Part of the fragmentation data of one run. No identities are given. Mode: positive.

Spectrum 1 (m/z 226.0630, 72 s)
{"peaks": [[121.021,8344],[157.081,6612],[165.107,5619],[184.973,6113],[198.001,7025],[198.099,4050],[202.991,10000],[205.031,1322],[207.976,6113],[208.110,3966]]}

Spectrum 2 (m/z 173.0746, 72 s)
{"peaks": [[124.975,1469],[127.000,1433],[155.989,1381],[156.967,1274],[157.101,1558],[163.962,1558],[173.076,10000]]}

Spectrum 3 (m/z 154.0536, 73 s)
{"peaks": [[101.023,10000],[113.957,5735],[125.132,2295],[132.041,9179],[136.959,9749]]}

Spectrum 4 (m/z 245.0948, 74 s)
{"peaks": [[118.086,6633],[150.012,8876],[155.033,10000],[155.918,6838],[211.083,6838]]}

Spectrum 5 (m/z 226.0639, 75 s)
{"peaks": [[154.047,2120],[186.007,1455],[197.042,2183],[202.973,1497],[206.983,1517],[210.058,2203],[226.067,10000]]}

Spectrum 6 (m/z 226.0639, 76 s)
{"peaks": [[130.000,3969],[154.047,4512],[154.086,5493],[184.972,6415],[185.058,3534],[197.074,10000],[205.012,3316],[209.069,4348],[209.188,3261],[224.081,3751]]}

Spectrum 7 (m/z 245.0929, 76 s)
{"peaks": [[90.946,8276],[137.117,9080],[191.985,7586],[209.923,9540],[217.039,10000],[226.990,5287],[227.176,1494]]}

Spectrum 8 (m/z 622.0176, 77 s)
{"peaks": [[192.982,8201],[267.939,8297],[291.897,6301],[343.807,6498],[420.817,8297],[428.859,7999],[435.758,10000],[464.880,8100],[477.974,9696],[545.839,8999]]}

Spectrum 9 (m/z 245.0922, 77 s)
{"peaks": [[88.048,6767],[134.969,6958],[144.998,1079],[195.055,10000],[227.032,6767]]}

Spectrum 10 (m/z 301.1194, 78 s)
{"peaks": [[145.047,1696],[213.157,9548],[215.022,4820],[234.930,10000],[255.033,6871],[255.906,5622],[263.911,3659],[273.062,5802],[281.917,4373],[285.275,4908]]}

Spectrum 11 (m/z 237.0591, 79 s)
{"peaks": [[166.081,1290],[171.032,1166],[173.044,1104],[193.048,939],[207.055,919],[209.068,1754],[217.936,1393],[219.052,2664],[227.078,1083],[237.063,10000]]}

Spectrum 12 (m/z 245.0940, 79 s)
{"peaks": [[187.106,8065],[188.062,8065],[191.053,10000],[193.135,8861],[206.989,5909],[227.944,7269]]}

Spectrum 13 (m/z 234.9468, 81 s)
{"peaks": [[120.980,7546],[166.928,7203],[171.026,8730],[190.918,3390],[206.993,5681],[207.030,7712],[209.069,9577],[219.996,10000]]}

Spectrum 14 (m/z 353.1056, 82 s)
{"peaks": [[119.006,513],[173.044,418],[219.050,746],[237.069,916],[263.082,2520],[264.090,582],[281.083,582],[290.900,651],[307.104,10000],[308.107,2651]]}

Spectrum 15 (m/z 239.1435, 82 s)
{"peaks": [[89.059,8774],[133.085,6040],[134.090,6172],[151.096,3828],[164.924,5156],[177.110,7476],[216.964,2344],[223.119,2369],[232.941,2500],[239.146,10000]]}

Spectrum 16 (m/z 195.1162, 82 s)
{"peaks": [[86.102,2108],[101.059,3674],[136.050,1687],[158.967,4368],[176.977,6475],[177.993,3223],[179.090,1506],[195.115,10000]]}

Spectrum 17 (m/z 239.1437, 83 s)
{"peaks": [[133.086,9331],[134.089,1390],[177.107,1326],[195.119,2781],[197.968,1774],[219.082,1390],[220.046,1278],[223.115,878],[230.940,1821],[239.144,10000]]}

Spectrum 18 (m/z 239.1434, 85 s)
{"peaks": [[89.059,8148],[133.086,7577],[158.088,1648],[177.111,10000],[182.032,1724],[195.119,4698],[201.962,1515],[203.915,1364],[211.011,1288],[220.056,2045]]}

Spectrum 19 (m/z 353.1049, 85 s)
{"peaks": [[219.056,563],[237.064,527],[263.077,1431],[281.091,596],[289.097,498],[296.877,405],[307.104,10000],[307.165,409],[308.113,1499]]}

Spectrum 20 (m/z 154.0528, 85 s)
{"peaks": [[97.002,3571],[116.977,4540],[119.040,5050],[124.999,4846],[133.974,5869],[136.075,10000],[149.001,3826],[152.041,4184]]}

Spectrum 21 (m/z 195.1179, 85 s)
{"peaks": [[97.993,3204],[133.125,2816],[137.054,3560],[140.961,3528],[140.985,2880],[158.964,2622],[175.944,2523],[176.981,10000],[179.093,3948],[195.114,3236]]}

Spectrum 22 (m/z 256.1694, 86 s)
{"peaks": [[133.086,1549],[177.110,994],[239.148,10000],[240.150,2120],[241.154,682]]}

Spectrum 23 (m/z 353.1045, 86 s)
{"peaks": [[175.030,643],[198.075,486],[219.050,797],[237.066,473],[263.081,2502],[281.100,565],[307.105,10000],[307.150,529],[308.108,1541],[335.052,556]]}

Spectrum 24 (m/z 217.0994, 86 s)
{"peaks": [[105.032,5063],[130.996,4241],[157.082,7599],[162.101,6458],[180.903,4748],[180.948,5255],[183.020,5126],[198.951,5507],[206.971,7659],[209.070,10000]]}

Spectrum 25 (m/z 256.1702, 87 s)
{"peaks": [[89.061,418],[133.086,1158],[239.148,10000],[240.152,1049]]}

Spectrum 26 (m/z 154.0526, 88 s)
{"peaks": [[98.007,276],[106.992,1488],[125.008,510],[132.042,1879],[134.983,652],[134.997,702],[141.051,858],[154.055,10000]]}

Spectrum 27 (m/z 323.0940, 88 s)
{"peaks": [[113.076,961],[207.056,1534],[208.050,1094],[213.011,775],[233.072,1117],[251.077,1191],[267.051,745],[277.094,10000],[278.106,983],[295.109,1840]]}

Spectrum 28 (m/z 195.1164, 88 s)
{"peaks": [[89.058,1744],[114.087,2151],[133.090,3255],[158.965,4155],[165.999,3051],[166.979,2210],[176.979,10000],[177.975,1686],[178.975,2848],[191.057,3023]]}

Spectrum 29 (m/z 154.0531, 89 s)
{"peaks": [[99.003,3389],[106.994,3599],[117.934,3096],[123.035,3682],[131.971,2551],[136.073,2551],[137.099,3640],[148.880,795],[154.055,10000]]}

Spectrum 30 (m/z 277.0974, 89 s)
{"peaks": [[163.023,3240],[183.910,3049],[198.958,3382],[205.036,2476],[212.913,5000],[230.927,4191],[257.250,3143],[259.106,4096],[260.917,2715],[266.952,10000]]}

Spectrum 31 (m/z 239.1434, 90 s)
{"peaks": [[89.059,7296],[89.111,591],[107.067,506],[133.085,10000],[151.095,689],[177.110,2288],[195.121,1635],[223.114,726],[223.163,628],[236.862,537]]}

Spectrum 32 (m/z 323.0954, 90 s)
{"peaks": [[145.015,846],[189.041,870],[207.057,1814],[225.078,731],[233.066,1857],[251.083,1570],[269.922,700],[277.094,10000],[278.096,1588],[295.107,1851]]}

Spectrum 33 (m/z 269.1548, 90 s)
{"peaks": [[101.057,4131],[107.098,2026],[119.071,1682],[133.089,2161],[145.083,4226],[178.018,2046],[191.057,3232],[244.026,2046],[252.957,1682],[269.159,10000]]}

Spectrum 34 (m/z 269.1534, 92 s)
{"peaks": [[101.060,4136],[133.085,2268],[145.083,2769],[154.057,1141],[157.079,1099],[163.094,1954],[234.949,2439],[251.143,2168],[252.959,1954],[269.157,10000]]}

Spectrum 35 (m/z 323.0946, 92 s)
{"peaks": [[155.984,416],[189.053,486],[207.054,496],[215.065,636],[251.074,1693],[277.095,10000],[277.239,466],[278.095,2224],[295.106,2200],[314.384,671]]}

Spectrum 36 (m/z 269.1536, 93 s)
{"peaks": [[89.057,4071],[101.060,10000],[117.091,3400],[145.086,9921],[151.103,4111],[163.094,4743],[173.046,4268],[190.117,3832],[229.033,4704],[234.951,6836]]}

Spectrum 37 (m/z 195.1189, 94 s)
{"peaks": [[132.986,1843],[133.082,2328],[156.975,1992],[158.965,912],[166.987,2234],[176.935,1769],[176.980,10000],[177.917,1248],[177.978,912],[195.122,3537]]}

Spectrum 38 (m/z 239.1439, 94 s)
{"peaks": [[85.119,196],[89.058,1515],[108.072,185],[133.085,3816],[134.088,238],[151.098,612],[177.109,832],[195.119,898],[235.944,220],[239.148,10000]]}

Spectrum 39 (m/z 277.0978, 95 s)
{"peaks": [[216.940,2481],[216.968,4662],[219.042,4815],[230.922,6768],[248.953,10000],[249.935,1655],[260.925,4963],[265.059,3986],[266.953,8574],[275.110,4736]]}

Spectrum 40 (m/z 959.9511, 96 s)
{"peaks": [[106.007,1196],[600.224,4891],[616.881,8693],[638.749,5215],[642.744,2933],[692.228,10000],[744.642,3260],[776.920,5106],[822.837,5648],[825.971,5545]]}

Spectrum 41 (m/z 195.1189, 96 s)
{"peaks": [[133.084,4365],[154.961,2478],[157.990,2330],[158.969,4131],[159.968,1829],[176.981,10000],[177.105,1652],[178.111,2507],[178.980,2065],[179.111,2330]]}

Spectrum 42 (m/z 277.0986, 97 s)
{"peaks": [[115.004,8123],[159.090,10000],[173.049,4062],[183.102,1875],[189.042,4168],[198.887,8017],[198.924,2916],[252.996,9271],[262.924,5832]]}

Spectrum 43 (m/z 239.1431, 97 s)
{"peaks": [[89.060,3720],[107.070,437],[133.085,10000],[134.089,737],[151.096,1101],[177.111,1908],[195.122,1966],[196.122,581]]}

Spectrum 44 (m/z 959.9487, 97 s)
{"peaks": [[491.330,4240],[589.307,7743],[632.865,2997],[683.661,4069],[700.376,5033],[957.997,10000]]}

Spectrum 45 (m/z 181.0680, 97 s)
{"peaks": [[124.047,1271],[125.983,370],[133.073,457],[139.052,731],[143.994,515],[157.974,380],[161.066,534],[162.005,529],[163.031,471],[181.071,10000]]}

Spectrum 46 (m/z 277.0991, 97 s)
{"peaks": [[211.896,1277],[213.926,1335],[230.991,1631],[234.961,1985],[237.062,2791],[250.936,1572],[251.079,1689],[259.026,1964],[274.915,1473],[277.101,10000]]}

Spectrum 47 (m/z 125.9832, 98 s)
{"peaks": [[99.002,10000],[106.986,3022],[108.957,3022]]}

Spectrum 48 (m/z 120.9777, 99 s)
{"peaks": [[84.959,10000],[84.974,2781],[102.970,4700],[120.977,7314]]}

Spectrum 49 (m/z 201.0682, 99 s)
{"peaks": [[174.131,1028],[174.944,1707],[176.979,241],[177.005,1991],[181.980,1598],[182.974,1226],[183.123,1488],[184.964,1466],[194.999,2734],[201.072,10000]]}

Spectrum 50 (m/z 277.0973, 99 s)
{"peaks": [[90.977,4532],[101.061,6134],[170.076,4865],[207.070,5801],[234.945,10000],[235.949,4065],[252.959,3933],[257.965,5865],[258.026,6134],[258.971,8197]]}

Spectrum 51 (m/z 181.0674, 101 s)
{"peaks": [[101.061,2964],[116.068,2856],[118.015,500],[131.976,2571],[139.962,3894],[153.967,679],[159.966,10000],[162.008,2822],[165.076,3750]]}

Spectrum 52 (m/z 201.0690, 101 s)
{"peaks": [[130.052,9655],[131.080,4943],[159.972,9196],[184.974,10000]]}

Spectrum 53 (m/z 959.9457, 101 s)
{"peaks": [[545.005,6778],[661.659,9442],[703.425,5333],[706.038,7889],[737.660,9442],[739.683,8668],[805.609,5666],[810.207,7444],[822.693,9001],[952.001,10000]]}

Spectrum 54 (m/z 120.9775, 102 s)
{"peaks": [[79.016,1045],[84.960,10000],[102.967,4971],[104.137,1045],[120.981,2147]]}

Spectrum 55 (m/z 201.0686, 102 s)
{"peaks": [[84.958,312],[158.971,979],[166.109,908],[176.982,1631],[184.968,851],[194.988,1021],[201.072,10000]]}

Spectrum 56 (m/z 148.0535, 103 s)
{"peaks": [[88.953,2173],[114.041,2201],[115.009,1449],[125.003,2256],[125.020,780],[129.975,2117],[130.015,2312],[130.048,2340],[139.051,5737],[148.057,10000]]}

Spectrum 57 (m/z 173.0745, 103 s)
{"peaks": [[97.956,8167],[112.078,9917],[117.068,2000],[148.973,8667],[150.014,5417],[154.056,10000],[170.960,8167]]}

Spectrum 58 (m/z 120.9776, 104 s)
{"peaks": [[84.958,4448],[84.992,2874],[85.114,1796],[92.021,663],[102.969,10000],[120.981,6768]]}

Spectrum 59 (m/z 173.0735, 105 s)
{"peaks": [[115.966,1687],[133.976,1371],[134.979,1310],[154.058,1310],[156.970,903],[157.166,542],[158.997,1385],[167.951,1220],[173.077,10000]]}

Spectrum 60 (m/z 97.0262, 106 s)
{"peaks": [[78.995,10000]]}

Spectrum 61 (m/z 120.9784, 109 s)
{"peaks": [[84.959,10000],[102.010,1854],[102.969,4688],[120.979,4111]]}

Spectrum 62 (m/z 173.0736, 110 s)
{"peaks": [[122.015,777],[127.072,1088],[141.055,577],[154.054,822],[173.076,10000]]}

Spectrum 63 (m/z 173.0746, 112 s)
{"peaks": [[127.118,8279],[130.966,10000],[150.009,6665]]}

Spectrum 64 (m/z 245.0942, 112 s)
{"peaks": [[243.177,10000]]}

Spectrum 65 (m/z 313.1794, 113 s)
{"peaks": [[89.065,10000],[101.063,5651],[145.083,5598],[170.115,5698],[207.125,4399],[220.870,6002],[225.140,9349],[255.169,4250],[294.923,4449],[295.927,4549]]}

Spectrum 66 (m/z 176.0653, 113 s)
{"peaks": [[100.994,746],[118.968,669],[135.944,822],[154.055,2485],[155.978,316],[156.961,564],[157.056,746],[158.964,1606],[176.068,10000]]}

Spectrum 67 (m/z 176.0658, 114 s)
{"peaks": [[132.039,1128],[138.960,522],[140.958,443],[141.046,659],[154.053,2080],[156.964,274],[157.975,450],[163.028,528],[176.069,10000]]}

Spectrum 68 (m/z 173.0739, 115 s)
{"peaks": [[150.014,1006],[156.972,1650],[162.061,2145],[163.075,1119],[173.076,10000]]}

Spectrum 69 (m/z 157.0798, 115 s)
{"peaks": [[95.087,481],[98.993,338],[101.947,302],[120.982,312],[124.974,263],[133.980,637],[138.989,221],[141.089,367],[142.980,413],[157.083,10000]]}

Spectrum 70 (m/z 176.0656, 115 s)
{"peaks": [[106.989,342],[116.981,629],[125.004,238],[141.050,549],[154.055,1709],[156.969,306],[157.994,724],[158.967,409],[172.006,243],[176.068,10000]]}

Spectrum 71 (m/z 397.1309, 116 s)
{"peaks": [[263.076,1698],[307.102,1683],[351.133,10000],[352.133,2045],[353.130,527]]}

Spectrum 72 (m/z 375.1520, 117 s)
{"peaks": [[199.122,3915],[203.107,4581],[210.151,7915],[264.908,7165],[272.236,4581],[331.211,9411],[336.867,1833],[356.919,10000],[373.226,1583]]}

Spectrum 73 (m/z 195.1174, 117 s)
{"peaks": [[89.060,2432],[133.084,3493],[135.046,1934],[136.071,1954],[158.968,1227],[166.119,1372],[174.010,1726],[176.982,10000],[177.006,2143]]}

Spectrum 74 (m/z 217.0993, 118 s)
{"peaks": [[144.082,1024],[157.081,457],[169.073,485],[174.977,749],[175.982,308],[198.958,352],[199.988,320],[200.950,413],[211.024,341],[217.102,10000]]}

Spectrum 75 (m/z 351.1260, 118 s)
{"peaks": [[116.070,6013],[217.098,6073],[237.060,5714],[263.080,6610],[282.098,5658],[296.867,6489],[307.111,10000],[314.829,7740],[320.917,5835],[331.214,8753]]}

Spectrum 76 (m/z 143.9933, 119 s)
{"peaks": [[84.956,3418],[97.956,4712],[98.058,4316],[125.984,1475],[133.983,10000],[138.993,3418],[143.991,5322]]}

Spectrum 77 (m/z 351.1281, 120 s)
{"peaks": [[101.051,1161],[193.038,1225],[209.086,1014],[221.112,1014],[304.110,1215],[305.172,876],[307.106,1626],[334.914,823],[349.174,1478],[351.133,10000]]}

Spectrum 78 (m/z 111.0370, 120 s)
{"peaks": [[74.971,5962],[87.004,10000]]}

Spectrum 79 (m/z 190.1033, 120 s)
{"peaks": [[125.983,1644],[129.053,2759],[144.100,10000],[144.190,1526],[145.104,1918],[148.086,1350],[171.110,2035],[172.104,4128],[173.074,1448],[190.105,4678]]}

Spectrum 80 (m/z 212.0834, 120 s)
{"peaks": [[138.044,9582],[184.941,10000],[185.094,9795],[188.970,6598],[192.033,8145],[193.000,7728],[195.128,7940],[196.822,1134]]}

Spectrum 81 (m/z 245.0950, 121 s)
{"peaks": [[74.977,7058],[85.029,5881],[86.092,7058],[125.130,6863],[164.081,6274],[194.041,8628],[197.162,7743],[217.040,5783],[219.025,5296],[228.173,10000]]}

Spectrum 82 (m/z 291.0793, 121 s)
{"peaks": [[123.043,4170],[139.036,10000],[141.107,1467],[144.024,1377],[160.939,1338],[165.056,1857],[207.060,1442],[212.916,1493],[248.983,1364],[249.086,2532]]}

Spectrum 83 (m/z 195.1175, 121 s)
{"peaks": [[117.090,1631],[158.969,3923],[173.019,1797],[176.067,4917],[176.980,10000],[195.120,5698]]}

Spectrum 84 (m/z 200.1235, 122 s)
{"peaks": [[95.085,770],[96.087,728],[112.112,1170],[154.121,10000],[155.126,566],[182.118,486],[200.127,8335]]}

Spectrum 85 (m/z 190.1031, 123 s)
{"peaks": [[118.083,966],[125.986,823],[138.041,906],[144.101,10000],[145.101,906],[145.118,649],[167.966,641],[169.052,664],[172.098,936],[190.106,2627]]}

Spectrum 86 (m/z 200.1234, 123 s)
{"peaks": [[95.084,1829],[112.112,970],[154.122,10000],[155.123,2279],[200.127,8096]]}

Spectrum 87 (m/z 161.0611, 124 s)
{"peaks": [[87.082,138],[100.990,175],[113.984,133],[116.984,133],[126.044,1116],[139.053,2410],[143.995,219],[148.052,255],[151.028,162],[161.063,10000]]}

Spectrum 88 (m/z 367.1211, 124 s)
{"peaks": [[189.042,798],[207.050,776],[233.070,2112],[251.080,1082],[277.094,1360],[321.121,10000],[322.123,446],[323.125,534],[365.176,1198],[367.124,413]]}

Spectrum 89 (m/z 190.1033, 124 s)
{"peaks": [[144.102,10000],[145.105,1071],[162.009,518],[170.961,1365],[172.093,1036],[173.081,1554]]}

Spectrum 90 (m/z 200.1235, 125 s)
{"peaks": [[95.085,2167],[112.112,1569],[154.122,10000],[155.127,801],[200.127,7954]]}

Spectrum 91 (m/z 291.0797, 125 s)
{"peaks": [[119.056,1266],[123.045,6450],[139.039,10000],[140.039,1499],[153.050,1251],[165.052,5200],[179.114,1279],[207.061,2339],[212.033,1692],[243.071,1472]]}

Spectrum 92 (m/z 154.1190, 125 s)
{"peaks": [[95.086,2427],[105.036,1726],[112.112,2198],[117.954,847],[119.051,1449],[121.063,1320],[135.943,1172],[154.122,10000]]}

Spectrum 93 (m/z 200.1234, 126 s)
{"peaks": [[95.086,1018],[112.111,1837],[154.122,10000],[155.125,1162],[200.126,8403]]}

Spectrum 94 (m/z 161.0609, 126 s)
{"peaks": [[84.960,231],[113.038,141],[125.040,132],[126.044,731],[139.051,2661],[143.996,483],[145.021,240],[148.054,735],[149.058,112],[161.063,10000]]}

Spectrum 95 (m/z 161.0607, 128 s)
{"peaks": [[100.990,324],[113.035,331],[117.038,1225],[126.042,1190],[135.049,305],[139.051,2411],[143.072,356],[145.018,248],[148.055,1200],[161.064,10000]]}

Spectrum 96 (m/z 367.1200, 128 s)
{"peaks": [[207.054,681],[233.068,1427],[251.079,1020],[277.096,2032],[321.121,10000],[322.124,1149]]}

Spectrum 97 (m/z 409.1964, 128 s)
{"peaks": [[101.060,1140],[209.067,423],[292.898,354],[322.126,465],[344.895,341],[347.163,517],[352.354,354],[354.883,431],[390.877,431],[409.202,10000]]}

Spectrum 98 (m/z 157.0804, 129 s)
{"peaks": [[95.088,697],[114.970,137],[121.066,72],[123.080,502],[133.977,1179],[140.104,586],[157.082,10000]]}

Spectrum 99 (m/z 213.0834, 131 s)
{"peaks": [[136.929,359],[145.051,1096],[154.054,1823],[155.064,618],[160.056,5298],[170.054,697],[182.039,707],[194.956,717],[195.122,837],[213.087,10000]]}

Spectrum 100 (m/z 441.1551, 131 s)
{"peaks": [[263.076,1097],[307.106,1488],[351.130,1177],[395.157,10000],[396.161,2485]]}

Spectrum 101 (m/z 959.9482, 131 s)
{"peaks": [[355.393,6840],[523.576,9120],[556.977,7543],[600.428,8771],[626.714,7103],[670.865,6400],[779.424,7720],[788.783,5963],[858.234,9297],[949.980,10000]]}

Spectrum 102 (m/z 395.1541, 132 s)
{"peaks": [[219.053,10000],[254.879,3503],[272.889,3462],[273.079,3248],[307.105,5275],[335.177,4010],[351.127,4179],[352.132,8358],[374.087,3334],[375.153,3797]]}

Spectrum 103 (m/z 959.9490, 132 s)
{"peaks": [[239.121,5273],[424.487,10000],[581.935,4365],[597.931,5912],[620.155,5912],[621.713,5273],[800.673,3546],[850.669,4548],[923.727,2728],[957.984,3728]]}

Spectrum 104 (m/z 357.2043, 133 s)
{"peaks": [[89.057,3619],[101.058,5144],[133.083,10000],[145.086,9949],[177.110,2049],[189.109,6657],[195.123,4386],[251.149,1879],[295.179,1968],[313.189,2108]]}

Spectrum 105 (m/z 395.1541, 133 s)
{"peaks": [[101.059,797],[219.052,965],[302.873,698],[307.103,750],[324.228,610],[328.102,564],[351.134,756],[375.390,698],[393.178,1116],[395.159,10000]]}

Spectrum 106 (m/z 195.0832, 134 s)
{"peaks": [[109.059,1924],[133.085,2534],[136.046,1638],[176.979,10000],[177.115,1200],[195.086,3142]]}

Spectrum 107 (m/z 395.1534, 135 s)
{"peaks": [[120.101,814],[237.962,697],[301.365,932],[307.099,605],[376.900,621],[383.947,966],[392.961,688],[393.174,588],[393.203,1075],[395.159,10000]]}

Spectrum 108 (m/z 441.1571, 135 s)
{"peaks": [[87.044,490],[193.104,547],[219.044,792],[263.083,1013],[296.150,528],[307.107,547],[352.129,509],[395.160,10000],[396.157,2434],[421.984,499]]}

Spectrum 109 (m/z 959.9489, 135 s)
{"peaks": [[211.114,2996],[653.832,1782],[753.099,1534],[767.396,2203],[769.699,1584],[771.204,2698],[792.114,2500],[826.215,1906],[957.217,1609],[959.958,10000]]}

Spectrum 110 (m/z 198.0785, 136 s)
{"peaks": [[109.100,710],[123.039,914],[145.051,2218],[152.061,914],[167.071,1011],[173.009,807],[174.981,1093],[176.074,2756],[181.983,815],[198.081,10000]]}

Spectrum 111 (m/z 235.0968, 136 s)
{"peaks": [[138.044,1390],[154.053,1354],[160.054,2600],[167.057,897],[177.092,1022],[182.068,3237],[191.075,1570],[207.054,915],[213.087,2825],[235.100,10000]]}

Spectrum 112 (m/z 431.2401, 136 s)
{"peaks": [[133.085,6895],[146.093,3645],[219.122,3430],[269.158,5786],[271.087,4536],[274.909,3645],[315.061,3323],[332.673,4251],[395.161,10000],[429.242,3714]]}

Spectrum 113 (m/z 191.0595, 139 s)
{"peaks": [[84.959,2145],[115.015,2812],[116.964,4597],[121.967,2256],[146.041,1588],[174.971,2451],[178.986,2786],[191.061,10000]]}

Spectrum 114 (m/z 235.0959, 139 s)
{"peaks": [[132.042,4297],[148.051,4032],[160.058,3764],[167.070,3956],[182.070,10000],[191.060,2130],[206.985,2737],[216.934,2282],[219.103,3956],[225.058,2966]]}

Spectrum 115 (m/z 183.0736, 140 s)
{"peaks": [[118.999,218],[126.042,199],[138.054,299],[139.049,710],[145.018,305],[148.054,312],[161.064,2920],[163.026,248],[178.006,188],[183.077,10000]]}

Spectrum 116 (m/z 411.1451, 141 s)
{"peaks": [[177.163,789],[208.063,709],[214.950,716],[251.081,749],[277.090,789],[321.120,1157],[365.148,10000],[366.151,2295],[388.886,843],[409.204,1686]]}

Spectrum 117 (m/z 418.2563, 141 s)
{"peaks": [[133.085,1221],[145.085,419],[177.110,565],[189.109,437],[239.149,405],[401.236,10000],[402.239,1871]]}

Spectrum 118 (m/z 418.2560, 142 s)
{"peaks": [[101.058,446],[133.086,1647],[145.084,792],[401.236,10000],[402.238,1300],[418.260,1602]]}

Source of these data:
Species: Homo sapiens
Instrument: maXis
Study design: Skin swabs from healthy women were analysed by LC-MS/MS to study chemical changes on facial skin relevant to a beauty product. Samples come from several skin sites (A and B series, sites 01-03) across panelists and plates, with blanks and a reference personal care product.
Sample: method: C18 reverse phase, ESI positive, maXis; extract: ethanol-water 1:1; clinical group: healthy; material: facial skin swab
Data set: Shiseido skin samples
Keywords: skin, beauty products
Repository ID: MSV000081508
